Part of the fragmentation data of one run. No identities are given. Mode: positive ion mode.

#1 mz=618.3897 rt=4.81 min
200.906	16
255.959	10
296.934	20
297.884	27
316.928	14
322.914	23
357.016	23
360.022	16
445.210	15
453.056	14
454.876	11
463.114	11
480.081	17
481.006	100
481.958	26
486.046	21
487.964	93
492.504	11
507.049	15
528.929	14
540.815	13
556.086	17
556.995	13
559.083	21
564.979	20
571.969	9
577.295	13
579.871	11
585.934	23
595.899	11
598.009	45
598.186	14
599.000	28
600.036	74
600.982	79
602.041	13

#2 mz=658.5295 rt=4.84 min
270.010	4
304.766	3
309.962	2
323.035	3
325.917	2
361.975	3
363.951	5
379.937	11
380.884	3
460.094	6
476.051	5
477.092	4
488.043	10
489.047	7
502.918	2
503.579	3
503.985	100
505.046	30
506.008	6
509.947	2
519.994	3
539.982	2
545.989	3
569.950	2
587.041	3
619.957	16
621.051	5
621.953	5
623.134	20
638.160	13
639.140	27
640.099	10
641.133	55
656.235	3

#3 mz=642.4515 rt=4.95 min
319.883	7
330.776	11
451.845	7
475.939	18
487.989	22
497.988	8
502.970	23
503.951	29
504.975	9
510.001	8
518.989	14
524.069	8
526.011	9
529.983	10
531.906	40
532.026	9
533.031	11
539.011	13
542.033	7
554.023	10
554.985	15
564.075	8
568.011	14
570.001	19
570.993	100
578.008	25
580.029	12
587.993	16
588.915	10
605.124	16
606.022	45
607.030	80
622.213	25
623.115	42
624.059	77
624.991	28

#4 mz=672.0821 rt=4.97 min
359.179	11
365.055	10
374.070	11
383.834	11
440.866	10
485.977	18
493.871	17
502.921	11
503.910	12
531.932	16
532.953	21
533.881	12
534.989	25
549.070	10
559.947	11
567.921	13
569.010	20
570.982	66
571.970	32
595.898	15
596.993	13
607.115	10
608.032	14
609.135	24
611.053	22
615.978	12
622.056	17
633.992	43
635.063	63
636.019	50
637.068	57
652.089	91
653.071	100
653.307	15
654.155	84
655.073	66

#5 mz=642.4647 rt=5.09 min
272.898	2
294.966	2
310.926	3
363.899	5
414.966	3
448.860	3
457.929	3
460.993	3
476.016	7
477.940	3
485.956	3
487.054	10
488.012	100
489.000	26
490.005	6
497.914	3
503.987	17
504.476	4
504.940	9
505.954	2
525.928	2
528.983	3
531.905	3
532.848	4
564.928	3
579.081	4
604.963	3
607.010	5
607.957	4
616.027	2
622.128	21
623.010	10
623.232	7
624.078	11
625.003	6
625.196	5

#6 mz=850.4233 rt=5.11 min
342.889	13
406.770	2
417.786	2
435.844	6
528.954	100
529.943	26
564.904	2
607.860	2
610.917	3
614.970	5
625.841	2
643.022	2
643.935	17
644.893	4
657.905	4
783.947	5
802.029	7
803.051	9
804.078	3
814.007	7
820.045	3
830.031	4
831.184	3
832.095	3
833.022	3

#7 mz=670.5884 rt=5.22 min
335.844	5
364.939	4
419.874	3
503.947	2
550.964	15
551.971	11
553.003	5
567.043	6
568.001	5
569.005	100
569.978	26
571.005	4
650.143	3
652.126	18
653.081	9
653.240	2

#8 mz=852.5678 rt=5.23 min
378.085	2
380.109	3
398.149	17
399.160	4
400.147	2
496.901	8
528.896	5
529.952	3
560.344	3
561.350	2
706.429	100
707.433	33
708.347	7
832.084	2
833.120	3

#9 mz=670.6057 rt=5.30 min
286.812	11
298.178	8
312.807	11
384.885	11
394.045	11
417.897	7
478.039	10
479.270	8
489.984	7
503.964	37
505.892	11
508.244	8
508.955	32
518.078	18
546.055	8
552.376	18
553.161	16
553.986	7
555.015	9
566.977	11
568.968	100
569.890	11
570.943	9
594.075	10
607.164	9
608.154	8
627.891	12
632.962	8
633.152	13
634.089	11
638.244	7
650.139	81
651.047	38
652.085	27
653.108	33
654.020	12

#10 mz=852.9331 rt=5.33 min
316.922	5
326.910	3
344.913	19
345.928	3
398.197	5
433.751	4
506.897	7
507.977	3
528.970	100
529.911	86
530.936	25
531.939	5
541.856	5
559.897	4
629.985	4
641.973	13
643.046	10
643.955	4
645.014	3
706.427	17
707.472	7
773.061	3
784.079	5
785.056	3
802.054	11
803.055	6
814.064	6
815.054	5
816.207	3
820.093	5
821.058	5
832.086	17
833.144	16
834.016	7
835.081	8
835.991	3

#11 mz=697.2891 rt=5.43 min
302.953	11
304.848	5
318.892	16
320.933	5
330.933	18
346.805	11
347.908	6
348.821	10
486.917	11
487.857	10
488.958	6
492.889	9
493.930	8
502.921	26
503.945	8
504.930	36
505.909	10
506.981	12
508.042	7
518.904	6
519.905	8
520.958	30
521.926	15
522.995	33
523.964	5
536.964	8
575.003	9
659.040	7
661.047	35
662.045	9
669.135	7
676.671	5
677.037	30
678.131	16
679.048	100
680.055	18

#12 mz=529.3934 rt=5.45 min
246.876	4
300.948	2
304.851	19
305.899	4
306.964	4
321.864	20
322.898	8
387.678	2
392.780	2
398.983	3
401.022	2
403.012	9
404.845	3
416.776	4
418.928	3
426.821	3
444.866	6
445.778	4
452.837	7
453.745	2
454.875	3
469.975	2
470.858	100
471.829	30
472.865	5
477.178	2
482.889	2
490.983	4
497.772	3
498.922	2
509.023	9
510.001	9
510.282	2
510.895	18
511.864	2
512.840	4

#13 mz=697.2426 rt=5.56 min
403.865	2
430.891	3
435.956	3
456.850	3
485.012	2
487.913	2
490.980	2
492.940	2
502.858	6
503.956	3
519.737	2
522.914	3
523.982	3
547.710	3
566.834	2
567.773	5
568.123	3
593.835	2
608.141	3
613.089	2
634.014	2
634.955	3
635.850	2
637.256	3
649.103	4
649.276	2
651.103	3
652.006	5
661.040	7
661.971	6
664.169	4
677.145	25
678.103	16
679.047	100
679.485	3
680.039	31

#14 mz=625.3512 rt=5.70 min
269.927	6
317.897	4
333.022	7
338.008	5
346.882	8
351.076	5
386.959	5
422.959	6
444.461	5
459.935	6
460.120	8
462.107	18
485.974	32
486.977	10
487.997	100
489.007	23
503.034	5
534.237	6
535.116	5
537.907	5
542.115	8
555.848	7
564.017	5
566.991	5
570.029	6
583.976	13
584.886	23
587.983	7
589.972	8
591.183	5
592.198	7
605.137	26
606.041	16
607.130	25
607.966	14
618.522	7

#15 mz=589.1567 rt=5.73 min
251.928	5
284.928	7
352.041	8
362.861	35
363.931	12
379.043	7
398.903	8
435.043	9
453.978	5
456.066	5
475.850	7
485.867	10
489.897	7
493.888	5
498.004	6
515.241	12
520.834	5
527.923	7
530.141	11
537.909	7
542.151	5
543.075	12
543.864	14
544.070	6
545.082	9
552.041	6
552.942	34
554.007	10
557.217	6
569.021	20
569.185	12
570.066	39
570.991	100
571.766	8
572.020	22
572.334	8

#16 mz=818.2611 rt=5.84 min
389.796	7
405.850	5
406.806	15
417.717	14
418.792	8
419.813	8
433.826	20
434.737	5
435.775	10
436.807	8
469.835	6
573.816	10
589.862	31
590.901	13
591.933	7
596.947	7
597.811	6
606.923	11
607.896	9
609.943	8
610.940	9
623.985	10
624.993	8
625.940	100
626.928	29
628.040	5
642.009	9
643.872	9
644.050	5
742.990	8
771.076	19
772.023	12
780.052	5
782.013	14
789.014	20
789.986	5

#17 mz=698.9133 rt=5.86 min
252.902	2
262.869	2
280.950	27
302.943	2
382.836	2
456.939	5
474.960	3
486.879	3
504.933	40
530.959	13
661.018	6
662.041	3
663.009	6
679.065	23
680.016	15
681.037	100
682.039	13

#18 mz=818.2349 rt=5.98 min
404.772	16
417.028	28
450.946	14
463.996	20
512.892	22
514.113	23
557.007	100
557.945	23
621.928	20
623.977	27
625.989	17
628.339	21
631.011	51
631.929	18
642.097	38
694.929	16
727.096	14
729.130	14
739.381	14
740.250	22
743.300	28
744.071	33
745.201	20
756.075	19
770.164	21
772.171	37
773.048	20
775.031	18
784.117	18
785.160	18
790.461	22
798.199	78
799.186	99
800.053	62
800.228	33
801.222	16

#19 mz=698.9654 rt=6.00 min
270.899	3
281.019	9
296.987	5
317.898	3
320.914	4
343.022	4
364.902	6
382.830	10
425.816	8
438.809	3
442.866	4
446.953	9
456.868	4
472.983	3
504.911	5
531.010	4
538.959	3
579.900	3
587.158	4
597.094	7
623.052	5
623.213	5
624.115	24
625.087	10
653.039	4
660.962	5
661.164	8
662.135	8
663.095	10
664.080	6
679.045	100
679.990	31
680.156	8
680.966	41
681.304	6
682.139	16

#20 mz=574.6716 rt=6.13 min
240.901	3
256.914	6
292.929	2
295.945	4
297.003	7
311.990	3
312.946	7
313.923	10
314.947	30
315.893	5
333.987	3
348.940	17
349.870	5
362.868	3
366.891	2
385.896	8
386.062	2
386.739	3
387.918	9
388.939	5
400.838	4
426.171	2
498.748	6
499.087	67
500.078	17
500.456	4
501.081	100
501.665	2
502.105	24
513.005	2
536.175	2
536.994	2
554.893	2
555.954	6
556.967	10
557.253	4

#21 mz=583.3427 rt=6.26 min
356.892	3
527.041	4
528.021	3
529.037	9
530.021	5
545.023	6
546.113	3
547.046	83
548.013	31
563.072	14
564.098	3
565.031	100
566.022	24

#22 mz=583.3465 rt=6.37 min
511.020	2
529.041	4
530.021	3
545.048	4
547.007	30
548.036	13
563.112	7
565.043	100
566.003	24

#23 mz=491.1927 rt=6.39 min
158.959	5
246.987	5
255.017	3
267.902	4
277.032	5
282.929	9
298.846	5
328.824	4
329.049	5
330.062	8
339.116	4
344.984	3
346.716	8
347.061	100
347.695	7
348.094	15
365.054	24
365.963	3
383.022	4
388.741	4
398.853	3
432.147	3
433.928	3
441.116	3
443.022	3
444.946	6
445.141	4
453.055	5
454.847	8
458.834	3
470.894	6
471.120	11
472.147	7
472.890	92
473.195	4
473.948	20

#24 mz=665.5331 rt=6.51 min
216.875	11
258.918	10
259.924	2
270.898	2
302.959	6
456.902	29
457.970	9
472.940	10
474.916	12
475.932	3
540.948	3
551.155	3
552.143	4
603.046	2
607.342	10
608.297	2
629.011	7
644.986	5
646.130	6
647.035	100
648.026	34
649.154	3

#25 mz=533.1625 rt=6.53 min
253.022	10
322.905	13
326.991	18
328.928	8
352.865	7
358.867	12
386.987	15
391.024	10
419.742	9
425.022	9
440.834	13
442.970	8
449.071	12
452.960	11
453.933	8
454.928	9
464.053	7
473.103	13
481.084	9
486.937	13
487.936	18
489.031	42
490.829	14
491.119	11
494.944	24
496.839	11
498.006	13
500.987	12
502.943	8
507.120	12
513.061	65
513.969	100
514.833	43
514.978	15
515.926	21
516.892	16

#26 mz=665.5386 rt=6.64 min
258.935	4
283.016	5
298.952	6
335.074	6
336.048	4
383.843	6
441.919	5
456.903	60
457.883	21
465.014	5
465.944	6
472.980	10
474.066	5
474.913	6
488.921	7
489.877	8
498.088	7
532.272	4
536.990	9
551.195	23
552.167	7
574.086	5
600.888	8
607.280	11
608.314	7
617.871	5
619.083	7
623.052	5
625.237	4
628.989	14
645.130	29
645.999	6
646.192	17
647.027	100
648.047	33
649.025	8

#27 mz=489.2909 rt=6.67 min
280.907	55
281.951	12
282.927	23
283.912	4
298.950	4
386.870	4
442.928	6
443.911	5
452.911	98
453.874	26
460.933	4
470.874	100
471.868	21

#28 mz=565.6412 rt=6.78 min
350.956	2
360.967	3
363.012	2
379.010	9
379.882	3
396.926	5
398.945	17
399.957	4
404.981	5
424.916	3
440.940	18
441.980	3
501.012	2
511.012	4
529.005	57
530.007	16
531.010	4
545.025	3
546.101	2
547.056	100
548.010	27
549.050	14

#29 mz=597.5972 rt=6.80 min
190.966	29
232.979	65
233.936	10
346.919	9
360.923	7
362.867	15
364.929	19
365.856	10
370.997	7
386.882	9
388.883	19
398.959	7
404.975	11
406.910	69
428.856	11
472.990	10
500.907	8
517.022	20
535.965	12
536.962	64
537.993	44
541.398	9
543.006	13
552.904	8
555.019	62
556.073	12
559.060	8
560.931	71
562.003	16
563.016	8
566.052	8
577.970	25
579.005	100
579.251	10
579.991	56
580.932	18

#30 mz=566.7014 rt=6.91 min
485.014	3
507.021	3
512.991	8
529.013	5
531.046	66
532.026	7
546.054	3
547.070	29
548.095	7
549.054	100
549.999	8

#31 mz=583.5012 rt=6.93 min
422.976	3
424.963	10
425.951	2
501.043	3
511.047	4
519.070	4
520.122	2
529.042	79
530.040	28
537.045	3
545.058	2
547.065	100
548.042	34
563.109	6
564.052	3
565.034	92
565.448	2
566.036	19

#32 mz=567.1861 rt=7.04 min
374.957	3
503.075	4
507.035	2
510.976	2
513.024	5
514.008	2
519.041	3
529.031	18
530.000	6
531.048	37
532.026	11
547.059	50
548.037	14
549.046	100
550.026	28

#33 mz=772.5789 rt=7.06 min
326.081	11
439.089	11
552.271	100
553.266	10
752.083	3

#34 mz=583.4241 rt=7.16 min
529.075	12
530.060	5
547.057	35
548.044	10
549.090	2
565.060	100
566.015	31

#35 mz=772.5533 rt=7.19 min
326.124	16
439.160	12
447.120	2
551.890	4
552.290	100
553.373	5
595.114	2
618.916	2
620.035	4
621.058	3
636.015	31
636.993	51
638.004	13
638.991	22
639.104	3
692.992	3
711.073	2
734.617	3
735.129	2
735.431	5
737.183	3
738.186	4
740.060	2
752.239	8
753.056	9
753.390	6
754.079	10
755.096	4

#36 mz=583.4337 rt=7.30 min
216.953	7
440.925	3
483.027	4
501.035	11
501.990	3
511.027	6
512.067	2
529.049	43
530.057	13
547.055	100
548.054	29
563.077	3
565.055	75
565.542	2
566.058	19
567.114	2

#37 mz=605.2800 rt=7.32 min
314.991	2
330.930	4
351.012	4
364.963	4
382.902	2
390.947	3
420.973	9
434.972	3
436.988	2
438.994	9
454.952	5
462.924	4
480.950	26
482.016	3
523.060	3
533.214	3
541.029	47
542.006	17
542.995	7
551.018	13
552.029	7
559.035	75
560.075	25
568.199	2
568.995	19
570.095	9
584.904	5
585.209	3
585.903	3
586.134	4
587.017	100
588.064	27
588.426	4

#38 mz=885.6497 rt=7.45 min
326.105	20
340.135	4
439.159	31
552.270	20
560.324	4
665.423	100
666.386	8

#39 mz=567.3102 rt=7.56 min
531.049	21
532.041	7
547.075	5
549.066	100
550.029	28

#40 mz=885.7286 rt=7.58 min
326.068	17
340.062	3
439.134	30
552.298	15
560.227	2
665.415	100
666.457	6
749.373	2
865.214	5
867.300	3
868.232	3

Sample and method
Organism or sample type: Fungi
Acquired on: amaZon X
Preparation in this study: Crude extracts of fungal strains in pure culture analysed by UPLC-ESI-MS/MS on an amaZon X ion trap.
Sample: method: UPLC-ESI-MS/MS, amaZon X; material: crude extract of pure fungal culture; setting: root endosphere isolate
Data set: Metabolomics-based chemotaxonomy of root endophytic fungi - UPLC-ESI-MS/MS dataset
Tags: Endophytes, Fungi
